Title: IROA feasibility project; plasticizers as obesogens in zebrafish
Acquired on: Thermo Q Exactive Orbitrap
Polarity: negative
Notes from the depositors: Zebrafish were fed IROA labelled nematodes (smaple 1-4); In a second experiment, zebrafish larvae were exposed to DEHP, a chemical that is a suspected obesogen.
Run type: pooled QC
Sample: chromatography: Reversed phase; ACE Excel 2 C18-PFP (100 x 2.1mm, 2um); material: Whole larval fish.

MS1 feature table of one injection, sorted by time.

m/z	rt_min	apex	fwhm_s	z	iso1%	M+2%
159.010	0.87	6.7e4	1	-	-	-
133.992	0.87	4.2e5	2	-	-	-
270.028	0.87	1.2e5	2	-	-	-
568.158	0.87	1.1e5	3	-	-	-
426.082	0.87	1.6e5	3	-	-	-
660.044	0.88	1.8e5	1	1	42	-
343.006	0.88	1.6e5	4	-	-	-
237.050	0.88	9.1e4	1	-	-	-
921.205	0.88	7.9e4	2	-	-	-
636.086	0.88	3.9e5	3	-	-	-
658.066	0.88	1.8e5	3	-	-	-
631.085	0.88	1.2e5	2	-	-	-
629.114	0.88	3.4e5	3	1	23	-
277.106	0.88	1.1e5	2	-	-	-
768.165	0.88	1.0e5	2	-	-	-
133.081	0.88	6.9e4	1	-	-	-
290.099	0.89	3.0e5	4	-	-	-
274.104	0.89	1.4e5	3	-	-	-
99.008	0.89	2.1e5	2	-	-	-
585.178	0.89	9.1e4	1	-	-	-
174.041	0.89	7.9e4	1	-	-	-
407.076	0.89	7.6e4	3	-	-	-
187.072	0.89	4.7e5	6	-	-	-
290.077	0.89	4.6e5	6	-	-	-
273.073	0.89	2.7e5	2	-	-	-
158.106	0.89	2.0e5	6	-	-	-
246.087	0.89	8.1e4	2	-	-	-
201.088	0.90	4.3e5	6	-	-	-
202.096	0.90	3.3e5	6	-	-	-
289.069	0.90	2.4e5	7	-	-	-
714.245	0.90	1.3e5	2	-	-	-
157.098	0.90	1.3e5	3	-	-	-
86.024	0.90	1.2e5	3	-	-	-
88.965	0.90	1.2e5	4	-	-	-
776.153	0.90	1.0e5	2	-	-	-
134.028	0.90	9.8e4	2	-	-	-
628.097	0.90	6.9e4	2	-	-	-
158.046	0.90	5.1e5	6	-	-	-
645.089	0.90	3.9e5	2	1	22	68
143.082	0.90	2.1e5	6	-	-	-
